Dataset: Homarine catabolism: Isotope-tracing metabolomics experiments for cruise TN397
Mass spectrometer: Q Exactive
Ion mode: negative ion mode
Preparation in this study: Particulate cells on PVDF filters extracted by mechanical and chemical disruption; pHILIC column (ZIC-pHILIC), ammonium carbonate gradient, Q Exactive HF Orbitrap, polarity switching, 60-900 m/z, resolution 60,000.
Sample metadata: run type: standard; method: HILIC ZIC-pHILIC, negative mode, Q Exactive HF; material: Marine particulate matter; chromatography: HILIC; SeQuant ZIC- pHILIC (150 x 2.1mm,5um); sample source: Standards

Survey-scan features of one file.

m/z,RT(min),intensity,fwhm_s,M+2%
228.0697,5.61,4.4e4,14,-
180.0773,5.61,4.0e4,10,-
213.0893,5.62,9.7e4,10,-
200.0574,5.62,5.9e4,22,-
191.0570,5.62,5.5e4,15,-
132.0387,5.62,5.2e4,11,-
255.0999,5.62,4.4e4,8,-
76.9868,5.64,4.5e5,5,-
115.0139,5.64,4.7e4,6,-
154.9466,5.65,9.0e4,30,-
126.0299,5.65,6.1e4,15,-
239.1400,5.65,6.0e4,15,-
135.0497,5.65,4.1e4,9,-
61.0270,5.67,1.2e5,20,-
221.1546,5.67,7.2e4,37,-
115.0058,5.67,5.8e4,18,-
129.0548,5.67,4.7e4,6,-
124.0015,5.67,4.5e4,8,-
96.9590,5.68,7.4e4,22,-
187.0733,5.68,7.1e4,16,-
93.0196,5.68,7.0e4,23,-
194.9056,5.68,5.7e4,12,-
117.0910,5.68,5.2e4,37,-
108.0557,5.70,2.9e5,16,-
190.0730,5.70,1.7e5,15,-
96.0193,5.70,7.1e4,21,-
100.0029,5.70,7.0e4,26,-
110.0237,5.70,6.9e4,31,-
193.0727,5.70,6.4e4,19,-
112.0142,5.70,6.0e4,28,-
123.0303,5.70,5.3e4,12,-
230.1049,5.70,5.3e4,8,-
172.0702,5.70,4.3e4,8,-
137.0540,5.70,3.8e4,5,-
210.0593,5.71,1.9e5,19,-
82.9598,5.71,8.8e4,31,-
115.0503,5.71,8.5e4,32,-
134.0544,5.71,5.8e4,31,-
227.2018,5.71,5.6e4,16,-
223.0736,5.71,4.0e4,6,-
117.0196,5.73,7.6e4,16,-
112.9845,5.74,6.2e4,25,-
137.0711,5.74,5.5e4,14,-
201.0890,5.74,5.3e4,23,-
132.0387,5.74,4.9e4,6,-
135.0667,5.76,2.6e5,8,-
218.1047,5.76,5.1e4,9,-
117.9277,5.77,4.8e4,42,-
93.0335,5.79,3.2e5,202,-
172.9573,5.80,2.8e5,58,-
68.0243,5.80,9.1e4,36,-
179.0569,5.80,5.3e4,26,-
78.9177,5.80,3.8e4,13,-
131.0354,5.82,4.0e5,13,-
293.1765,5.82,6.6e4,68,-
211.9118,5.82,6.4e4,12,-
131.0435,5.82,5.8e4,9,-
61.9695,5.82,5.7e4,6,-
82.0480,5.82,5.1e4,7,-
178.0616,5.82,4.8e4,25,-
239.1129,5.82,4.0e4,13,-
154.0613,5.82,3.9e4,6,-
117.0193,5.83,7.4e4,5,-
80.0242,5.83,6.1e4,6,-
239.1401,5.83,5.3e4,9,-
103.0291,5.83,3.8e4,7,-
96.9763,5.85,3.1e5,132,-
94.0400,5.85,9.9e4,28,-
126.0299,5.85,5.5e4,5,-
109.9409,5.85,5.2e4,13,-
128.0092,5.85,4.8e4,14,-
129.0297,5.85,4.7e4,28,-
148.0702,5.85,4.4e4,5,-
76.9869,5.87,4.0e5,7,-
214.0806,5.87,1.3e5,41,-
124.0267,5.87,3.9e4,8,-
99.0440,5.87,3.8e4,10,-
235.1214,5.88,1.2e5,46,-
114.9353,5.88,8.7e4,10,-
146.0464,5.88,5.4e4,6,-
473.2830,5.88,5.3e4,19,-
112.9846,5.90,5.7e4,8,-
228.0699,5.91,5.4e4,10,-
115.0026,5.91,4.7e4,10,-
194.9056,5.93,7.7e4,8,-
227.2016,5.93,5.3e4,5,-
235.9534,5.93,4.8e4,6,-
117.0189,5.94,6.5e4,11,-
226.9169,5.94,4.7e4,15,-
213.0736,5.99,1.3e5,8,-
139.9372,5.99,7.4e4,26,-
115.0291,6.00,7.6e4,14,-
114.9350,6.00,6.5e4,6,-
248.7665,6.02,5.2e4,7,-
169.0514,6.03,6.2e4,6,-
77.9685,6.03,5.4e4,9,-
200.0574,6.03,5.3e4,8,-
230.1049,6.03,5.1e4,10,-
222.9699,6.06,3.8e4,23,-
134.0715,6.08,2.4e5,24,-
107.0369,6.08,1.2e5,54,-
61.0360,6.08,1.1e5,36,-
119.0354,6.08,1.1e5,6,-
117.0196,6.08,1.1e5,7,-
155.0355,6.08,9.8e4,5,-
228.0887,6.08,7.6e4,17,-
203.0934,6.08,7.6e4,9,-
146.0464,6.08,7.6e4,24,-
137.0452,6.08,6.8e4,23,-
147.0304,6.08,6.5e4,23,-
99.0553,6.08,6.3e4,41,-
126.0299,6.08,6.3e4,22,-
191.0570,6.08,6.0e4,7,-
137.0711,6.08,5.9e4,23,-
205.0730,6.08,5.3e4,7,-
159.0304,6.08,4.5e4,12,-
69.0083,6.09,2.1e5,24,-
154.0614,6.09,6.1e4,17,-
125.0711,6.09,6.0e4,30,-
178.0729,6.09,5.0e4,9,-
115.0139,6.09,4.6e4,9,-
71.0127,6.11,7.8e4,12,-
78.9657,6.12,5.1e4,8,-
76.9869,6.14,3.3e5,19,-
79.0290,6.14,8.6e4,9,-
94.0035,6.14,6.2e4,21,-
238.1277,6.14,5.8e4,41,-
83.0433,6.15,4.6e4,11,-
114.9352,6.17,8.0e4,13,-
80.0107,6.17,4.8e4,10,-
283.6381,6.17,3.9e4,9,-
80.0243,6.18,9.0e4,31,-
112.9846,6.18,6.2e4,16,-
149.0825,6.18,6.0e4,24,-
218.1048,6.18,5.5e4,15,-
134.0544,6.18,4.2e4,12,-
61.0271,6.20,8.9e4,18,-
179.0569,6.21,7.2e4,21,-
114.0550,6.21,5.2e4,42,-
157.0115,6.21,4.9e4,6,-
213.0891,6.23,9.2e4,12,-
196.0627,6.23,6.7e4,14,-
228.0889,6.23,6.6e4,11,-
139.0617,6.23,5.7e4,10,-
201.0892,6.23,5.3e4,22,-
229.0845,6.23,4.8e4,11,-
164.0571,6.23,4.3e4,10,-
119.0435,6.23,3.8e4,8,-
87.0440,6.24,4.0e5,15,-
136.0395,6.24,3.9e5,22,-
143.1069,6.24,1.5e5,54,-
193.0729,6.24,6.4e4,8,-
239.1401,6.26,7.5e4,62,-
139.9372,6.26,7.0e4,7,-
211.0736,6.26,5.3e4,14,-
82.9599,6.27,7.3e4,30,-
96.0444,6.27,6.2e4,9,-
169.0514,6.27,5.7e4,11,-
61.0099,6.27,5.4e4,5,-
255.0999,6.27,4.1e4,10,-
226.9152,6.27,4.0e4,14,-
84.0080,6.29,2.1e5,413,-
137.0460,6.29,1.2e5,4,-
79.0290,6.29,9.4e4,29,-
72.9919,6.29,8.9e4,74,-
176.0573,6.29,7.8e4,10,-
151.0505,6.29,5.9e4,24,-
117.0911,6.29,5.7e4,30,-
203.0934,6.29,5.7e4,11,-
149.0541,6.29,5.2e4,12,-
191.0572,6.29,4.7e4,19,-
141.0661,6.29,4.5e4,8,-
61.0046,6.30,8.6e4,16,-
101.0345,6.30,6.8e4,34,-
77.9685,6.30,6.1e4,13,-
78.9657,6.30,5.7e4,29,-
223.0736,6.32,4.5e4,17,-
96.9590,6.33,8.1e4,124,-
176.0824,6.35,7.0e4,27,-
109.9410,6.35,5.4e4,56,-
61.0012,6.36,4.2e5,8,-
228.0699,6.36,5.9e4,10,-
121.0590,6.38,5.8e4,22,-
93.0276,6.38,5.2e4,25,-
79.9562,6.38,4.9e4,14,-
125.0540,6.39,9.0e4,21,-
61.0043,6.39,7.8e4,11,-
115.0047,6.39,4.8e4,4,-
110.0713,6.41,4.9e4,18,-
115.0754,6.42,2.4e5,119,-
281.0362,6.42,6.9e4,24,-
151.0393,6.42,4.9e4,6,-
454.1507,6.44,8.0e4,24,-
214.0786,6.44,5.7e4,14,-
61.0174,6.45,4.2e5,9,-
248.7666,6.45,4.4e4,11,-
176.0936,6.45,3.8e4,12,-
179.0570,6.47,7.2e4,6,-
112.0143,6.47,5.9e4,32,-
157.0115,6.47,5.3e4,12,-
